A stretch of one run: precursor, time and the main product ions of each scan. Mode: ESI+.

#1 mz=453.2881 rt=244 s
strong (>30%): 453.2825
medium (5-30%): 103.0598 153.1361 155.1166 169.1004 183.0672 185.1412 199.0772 215.1811 227.1795 237.1013 246.0887 246.1826 269.1933 279.1065 281.1390 305.2449 351.2399 379.1110 393.2649 407.0773 436.1980

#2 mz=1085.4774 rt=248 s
strong (>30%): 1085.4709
medium (5-30%): 445.2897
weak (<5%): 102.0590 136.0820 155.0806 173.0822 185.0815 201.1426 207.0717 209.0914 212.0938 235.0468 239.0135 250.1621 312.1079 331.0710 352.1141 447.3073 493.3055 581.2689 768.6392 775.8049

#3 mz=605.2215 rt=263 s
strong (>30%): 480.1313 481.1375
medium (5-30%): 133.0997 147.0427 169.1127 180.1074 211.0989 227.1401 274.1322 285.1897 299.0596 301.1604 315.0481 316.0515 323.1590 329.0903 369.0373 406.0949 434.1271 461.1075 479.1142 482.1153

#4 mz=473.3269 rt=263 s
strong (>30%): 473.3236
medium (5-30%): 121.1049 129.0952 160.1174 161.1302 165.0946 179.0118 215.1441 255.1642 263.1328 269.0645 273.2273 277.1131 285.2008 289.2148 314.3827 328.0599 339.2211 385.3115 410.1478 414.3303 471.3032

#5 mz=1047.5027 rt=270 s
strong (>30%): 429.3008 591.3535
medium (5-30%): 145.0485 163.0623 295.1060 297.2205 315.2332 325.1171 393.2791 411.2892 430.3031 592.3539
weak (<5%): 133.0493 229.1536 259.0812 412.2941 431.2970

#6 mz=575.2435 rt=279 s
strong (>30%): 330.0979 450.1551 451.1626
medium (5-30%): 95.0887 135.0791 147.0423 166.0866 190.0525 203.1402 206.0842 260.0146 270.0679 283.1148 293.1928 303.1736 304.1154 312.0891 331.1012 339.2148 432.1420 452.1626 575.2521

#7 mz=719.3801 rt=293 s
strong (>30%): 333.2039 409.1635
medium (5-30%): 334.2059 410.1693

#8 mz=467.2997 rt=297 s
strong (>30%): 467.2970
medium (5-30%): 105.0724 119.0823 149.1318 157.1056 161.1288 165.0838 175.1506 181.1120 183.0396 183.0590 189.1605 196.0463 201.1665 222.1571 255.2105 319.8168 365.2677 381.3148 390.2670 396.7138 407.2776

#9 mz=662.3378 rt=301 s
strong (>30%): 121.0648 341.1859 342.1909
medium (5-30%): 203.1184 204.1190 220.1205 312.1584 323.1803 324.1833 337.2047 339.2102
weak (<5%): 161.1000 177.0601 295.1473 308.1740 507.2811 602.2224 622.0281

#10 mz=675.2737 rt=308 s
strong (>30%): 675.2646
medium (5-30%): 555.1843 660.2384 661.2440
weak (<5%): 497.1840 529.2175 545.2072 556.1912 557.2035 573.1965 574.1938 617.2308 618.2281 627.2390 643.2426 644.2429 645.2369 646.2315 647.2460 657.2636 662.2390 663.2542

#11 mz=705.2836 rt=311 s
strong (>30%): 705.2762
medium (5-30%): 228.1737 335.2170 393.1500 393.2600 400.1324 453.1906 644.0008 646.2531 690.2614
weak (<5%): 147.1126 166.0910 173.0173 189.1639 209.0718 229.0394 317.1579 346.2401 525.1510 616.2657 617.2462 691.2624

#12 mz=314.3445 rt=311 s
strong (>30%): 314.3404
medium (5-30%): 107.0876 172.1693 173.0578 174.1551 174.1888 186.2217 187.1417 187.2268 229.0974 233.8032
weak (<5%): 93.0751 133.0672 137.0960 145.9146 175.1656 188.0721 190.8221 202.0597 226.9056 234.1371 268.2014

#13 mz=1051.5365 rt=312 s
strong (>30%): 145.0497 163.0622 289.2172 295.1028 415.3226 433.3317
medium (5-30%): 97.0276 115.0414 127.0382 133.0515 223.0622 241.0751 259.0830 271.2079 290.2216 325.1160 397.3173 416.3216 417.3182 434.3365 435.3377 595.3862

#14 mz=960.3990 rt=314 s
strong (>30%): 675.2612 676.2666 677.2691
medium (5-30%): 177.0921 181.1260 205.1216 248.0817 301.1736 321.1459 342.1284 489.2281 508.2914 566.2470 622.3521 636.3266 645.2349 660.3492 675.1071 678.2562 755.3314 780.8469 904.9890

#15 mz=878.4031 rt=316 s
strong (>30%): 308.1264
medium (5-30%): 125.0593 129.0975 167.1188 197.1674 222.9998 233.1306 239.1487 281.1045 293.1884 309.1288 326.1411 398.2364 437.1839 442.2956 445.2897 471.2319 508.2772 518.2001 622.0074 832.4124 875.5181

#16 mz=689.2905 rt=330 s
strong (>30%): 657.2555 658.2573 659.2629 671.2708
medium (5-30%): 497.1866 498.1687 498.1960 555.1885 556.1885 557.1970 558.1888 602.0157 630.2292 631.2246 643.2331 644.2305 660.2690 661.2619 672.2741 673.2751 674.2639 675.2525

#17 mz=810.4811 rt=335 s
strong (>30%): 196.0965 354.1187 810.4702
medium (5-30%): 95.0886 122.1058 178.0879 189.1641 191.1777 197.0998 203.1766 205.1992 247.1670 337.2979 355.1218 366.2053 372.1264 373.1295 377.2656 403.1542 411.2502 439.3535 668.0622

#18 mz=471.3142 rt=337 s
strong (>30%): 105.0703 107.0869 119.0817 133.0988 135.0807 135.1156 147.1135 163.1102 175.1478 177.1637 184.0717 189.1667 193.1593 196.0549 201.1645 203.1778 205.1555 237.1857 257.2241 265.1472 283.1509 445.2235

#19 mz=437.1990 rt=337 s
strong (>30%): 133.1012 145.1024 159.1185 201.1694 203.1425 223.0896 229.1637 303.1211 333.2443 334.2474 435.2598
medium (5-30%): 149.1313 150.0904 175.1218 187.1460 209.1356 213.1653 287.1416 360.1205 383.3184 400.3232 421.0113

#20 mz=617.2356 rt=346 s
strong (>30%): 264.9685 282.9782 300.9886 317.1772 335.1901 540.0048
medium (5-30%): 161.0109 182.9959 201.0059 219.0160 246.9541 302.9919 318.1774 336.1920 357.0104 375.0278 391.2102 455.9759 477.9901 557.2048 558.0090 599.2156

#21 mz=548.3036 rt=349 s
strong (>30%): 530.2844 531.2927
medium (5-30%): 95.0911 105.9562 136.0214 137.0788 175.1495 287.1207 307.2013 308.1182 309.2547 335.1200 337.2571 362.1676 420.1760 421.1878 437.2362 494.0081 512.2759 513.2850 530.2076 532.2897

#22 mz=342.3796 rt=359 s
strong (>30%): 79.0533 177.0576 184.2076 186.2212 193.0544 202.2156 221.1850 236.1199 240.2300 258.2191 288.1096 340.3588
medium (5-30%): 128.0603 149.1290 166.9797 175.0254 211.2652 244.0592 258.8359 280.3427 296.2637 336.2869

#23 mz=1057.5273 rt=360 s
strong (>30%): 1057.5173
medium (5-30%): 99.0498 142.9426 146.0505 209.8982 236.1092 241.1912 242.1848 257.0513 314.1537 342.1338 393.6748 413.1835 436.0883 503.3994 518.0173 537.2235 648.2186 813.2256 852.2578 994.3551 1055.4797

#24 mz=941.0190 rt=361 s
strong (>30%): 187.1088
medium (5-30%): 86.0913 129.1013 188.1092 195.1152 209.0879 247.7686 271.1439 300.2461 316.1451 317.1854 330.2127 368.9367 399.2524 410.2425 445.2320 451.1890 464.1012 499.2885 665.9148 720.3479 938.6469

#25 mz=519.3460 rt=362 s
strong (>30%): 141.0649 184.0736 264.2676 519.3409
medium (5-30%): 104.1062 121.0983 131.0857 142.0703 174.0196 202.0193 241.1238 252.2664 258.1071 265.2448 265.2689 283.2722 337.2690 338.2498 394.2156 417.3086 449.2502 517.3488

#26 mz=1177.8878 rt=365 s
strong (>30%): 357.2766
medium (5-30%): 339.2668 358.2799 375.2872 785.5846

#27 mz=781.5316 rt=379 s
strong (>30%): 285.1832 286.1884 331.1894
medium (5-30%): 184.0706 205.1275 225.1239 243.1363 261.1107 267.1743 268.1799 289.1353 303.1950 332.1902 353.1682 393.2509 397.3102 449.2446 449.2776 451.1687 451.2746 454.3272 455.3044

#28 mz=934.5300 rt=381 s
strong (>30%): 187.1063 371.1321 484.2161
medium (5-30%): 129.1040 155.0684 171.1170 180.1043 203.1437 209.0857 211.1456 274.0840 343.1395 466.2090 485.2274 499.2792 597.3030 598.2928 603.2732 619.2408 620.2535 721.3471 823.4695

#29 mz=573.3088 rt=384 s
strong (>30%): 313.2722
medium (5-30%): 98.9837 155.0108 314.2752
weak (<5%): 239.2359

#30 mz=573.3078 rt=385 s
strong (>30%): 313.2712
medium (5-30%): 155.0103 314.2746

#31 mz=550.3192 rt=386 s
strong (>30%): 532.2988 533.3061
medium (5-30%): 215.1790 236.0887 339.2629 397.2656 492.3032 493.3040 514.2985 522.2877 534.3141 548.2913
weak (<5%): 201.1709 264.1154 515.2930 548.0668

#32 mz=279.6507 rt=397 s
strong (>30%): 104.1077 184.0731 190.9635 216.9764
medium (5-30%): 86.0997 112.9919 124.9996 131.0019 136.9324 149.0105 154.9412 162.9465 172.9491 180.9567 185.0764 192.9555 198.9676 224.1018 228.9781 239.9939 240.1020
weak (<5%): 135.9242

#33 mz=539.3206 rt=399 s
strong (>30%): 104.1070 483.2458
medium (5-30%): 146.9799 161.1350 165.0925 184.0729 240.0994 337.2726 439.2023 473.1935 502.3268 537.3007
weak (<5%): 173.0119 176.9944 337.2045 443.2554

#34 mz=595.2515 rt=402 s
strong (>30%): 264.9668 282.9802 300.9888 331.2135
medium (5-30%): 144.9792 161.0138 201.0061 219.0162 242.9874 246.9593 283.9828 284.9710 295.1930 313.2028 332.2207 339.2863 357.0226 369.2281 375.0241 387.2412 467.1934 535.2232

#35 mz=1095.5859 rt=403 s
strong (>30%): 239.2361 539.2850
medium (5-30%): 191.0008 313.2716 540.2885 541.2878
weak (<5%): 209.0109

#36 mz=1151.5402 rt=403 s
strong (>30%): 595.2418 596.2465
medium (5-30%): 597.2479 613.2565
weak (<5%): 925.5193

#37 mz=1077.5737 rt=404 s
strong (>30%): 539.2860 540.2894
medium (5-30%): 104.1051 184.0753 191.0030 209.0113 239.2369 240.2417 313.2715 520.3308 521.3381 541.2889 595.2458
weak (<5%): 155.0706 191.0914 257.2551 537.2932

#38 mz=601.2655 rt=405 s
strong (>30%): 339.2881 340.2910 601.2589
medium (5-30%): 155.0092 173.0228 265.2498 341.2923
weak (<5%): 247.2378 270.9863

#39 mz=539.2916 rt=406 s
strong (>30%): 537.2989
medium (5-30%): 109.0286 191.0000 239.2348 539.2996
weak (<5%): 111.0433 127.0377 313.2682

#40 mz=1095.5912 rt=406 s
strong (>30%): 537.2991 539.2852
medium (5-30%): 191.0006 239.2367 240.2410 313.2722 538.3057 540.2896 541.2853
weak (<5%): 209.0112

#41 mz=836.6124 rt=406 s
strong (>30%): 104.1108 139.1111 147.1105 157.1003 158.1061 171.1185 253.1935 254.1994 261.2193 293.2068 337.2203 365.2217 396.3219 441.2929 537.3300 582.8510 595.2396 602.2525 642.1992 818.5723 819.5929 833.4604

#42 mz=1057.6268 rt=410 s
strong (>30%): 1057.6119
weak (<5%): 104.1041 141.0515 161.1348 181.0538 206.1125 220.2023 313.2692 343.0221 358.2082 363.0910 411.2899 496.3522 501.3540 520.3419 541.3259 595.2455 601.2531 602.2667 603.2416 703.7871 1039.6167

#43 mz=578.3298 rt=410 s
strong (>30%): 353.2639
medium (5-30%): 119.0884 121.1017 155.0137 162.0225 184.0728 187.1483 189.1620 212.9837 230.9897 240.0975 249.0015 309.1378 311.1932 353.1931 354.2646 395.2703 445.1791 445.2976 557.2747 561.2578 576.4144

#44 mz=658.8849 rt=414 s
strong (>30%): 416.3510 658.8757
medium (5-30%): 105.0728 145.0483 147.1147 161.1316 239.2367 240.2351 255.2086 313.2711 314.2751 333.2038 365.1962 417.3519 622.0270 649.8690 650.3594 650.8730
weak (<5%): 109.1038 126.1327 349.1704 587.3079

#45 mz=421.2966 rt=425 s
strong (>30%): 151.0767 165.0909 191.1030 419.2726
medium (5-30%): 97.1023 110.0710 119.0847 128.0734 151.0546 165.0466 167.0983 173.1298 175.1493 177.0934 178.1197 187.1459 205.1269 313.1974 330.2729 386.3391 387.3401 403.3598

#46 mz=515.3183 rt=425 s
strong (>30%): 104.1070 313.2734 459.2463
medium (5-30%): 86.0981 137.0467 146.9812 184.0725 460.2477 478.3274 479.3301
weak (<5%): 216.9795 240.1004 415.2104

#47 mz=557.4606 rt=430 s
strong (>30%): 109.1019 119.0843 145.0995 161.1308 173.1310 175.1466 187.1474 197.1338 215.1761 225.1606 265.2162 279.2286 303.2294 304.2300 313.2560 317.2436 329.2434 331.2603 401.3410 415.3530 521.4364 539.4465

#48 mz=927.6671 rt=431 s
strong (>30%): 335.1869 353.1974 595.4020
medium (5-30%): 317.1744 336.1928 354.2002 371.2066 596.4055 613.4114 614.4119 631.4186
weak (<5%): 358.2036 632.4312

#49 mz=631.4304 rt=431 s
strong (>30%): 335.1865 353.1959
medium (5-30%): 317.1768 318.1812 335.1440 336.1917 354.1996
weak (<5%): 333.2358

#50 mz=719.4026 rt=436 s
strong (>30%): 469.2042 491.2567
medium (5-30%): 163.0405 243.0849 286.1040 307.2251 381.2845 393.2592 394.2595 469.2753 470.2122 492.2650 557.3515
weak (<5%): 97.0287 121.1019 123.0397 127.0390 241.0566 252.1168 315.2404 320.1094 493.2696

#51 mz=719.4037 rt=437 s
strong (>30%): 469.2025 491.2583 492.2620
medium (5-30%): 243.0824 251.1264 285.1004 307.2251 393.2572 394.2693 469.2796 470.2072 557.3439
weak (<5%): 193.1232 493.2580 539.3251

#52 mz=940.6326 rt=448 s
strong (>30%): 485.2604 544.3334
medium (5-30%): 104.1067 184.0725 486.2633 522.3519 545.3384
weak (<5%): 523.3583 546.3352

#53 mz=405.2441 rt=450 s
strong (>30%): 112.9994 169.0257
medium (5-30%): 94.9879 107.0850 136.0376 139.0157 144.9417 149.1356 151.0120 151.0780 154.9554 155.1178 180.0843 181.1109 184.0733 191.0764 191.1093 217.1903 262.2246 371.3198 388.2473 403.3020

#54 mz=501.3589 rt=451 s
strong (>30%): 499.3711
medium (5-30%): 109.1024 121.0930 132.0566 145.1025 165.0872 177.1607 184.0719 204.9767 207.0956 212.2265 230.9924 242.9895 254.9544 255.2204 321.2574 340.2946 350.2074 381.3169 391.2003 429.2906 469.3649

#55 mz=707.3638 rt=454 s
strong (>30%): 707.3594
medium (5-30%): 335.2514 415.2357 538.5224 705.4274
weak (<5%): 126.1039 135.1125 175.1141 187.1459 189.1670 199.1416 227.0402 231.0329 286.0607 307.1326 317.2129 392.8816 405.9503 415.2998 446.2783 605.3195 705.4636

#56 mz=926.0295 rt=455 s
strong (>30%): 171.1143 313.1898 343.1437 371.1383 456.2264 484.2176 485.2210 597.3035 668.3355
medium (5-30%): 203.1396 242.1465 274.0862 341.2245 372.1407 384.2261 453.2979 486.2184 598.3085 669.3401 739.3722 810.4006 922.0037

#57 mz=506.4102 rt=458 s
strong (>30%): 104.1076
medium (5-30%): 87.0988 126.0889 132.1012 184.0735 192.0480 503.3461
weak (<5%): 105.1112 107.0918 125.0493 135.0799 143.0878 167.0524 237.2603 282.1572 319.0254 333.2062 334.0605 396.3055 404.9698 448.1740 467.3463

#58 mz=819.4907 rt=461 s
strong (>30%): 347.2533 491.2584 492.2546 569.2799 817.4653
medium (5-30%): 156.0067 196.9187 243.0793 343.1862 345.2093 346.2560 349.2316 351.2149 361.2665 418.2207 419.2716 421.2401 421.2810 491.1976 493.2717 495.3297 816.4534

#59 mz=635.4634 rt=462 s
strong (>30%): 337.2023 355.2151
medium (5-30%): 261.1039 317.2086 338.2055 339.1891 356.2166
weak (<5%): 319.1953 357.2190 373.1862

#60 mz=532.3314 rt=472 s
strong (>30%): 354.2423 372.2521
medium (5-30%): 135.1152 166.0491 242.1157 246.0768 260.1235 326.2443 355.2430 373.2538
weak (<5%): 192.0659 243.1180

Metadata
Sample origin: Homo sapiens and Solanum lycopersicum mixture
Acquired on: maXis
Material: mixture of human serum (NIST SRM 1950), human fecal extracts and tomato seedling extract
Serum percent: 0
Extract: 70/30 methanol/water, SPE Oasis HLB
Data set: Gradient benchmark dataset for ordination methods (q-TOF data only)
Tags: Non targeted LC-MS/MS, metabolomics, Benchmarking dataset, Gradient benchmarking dataset, Pyramid benchmarking dataset
Accession: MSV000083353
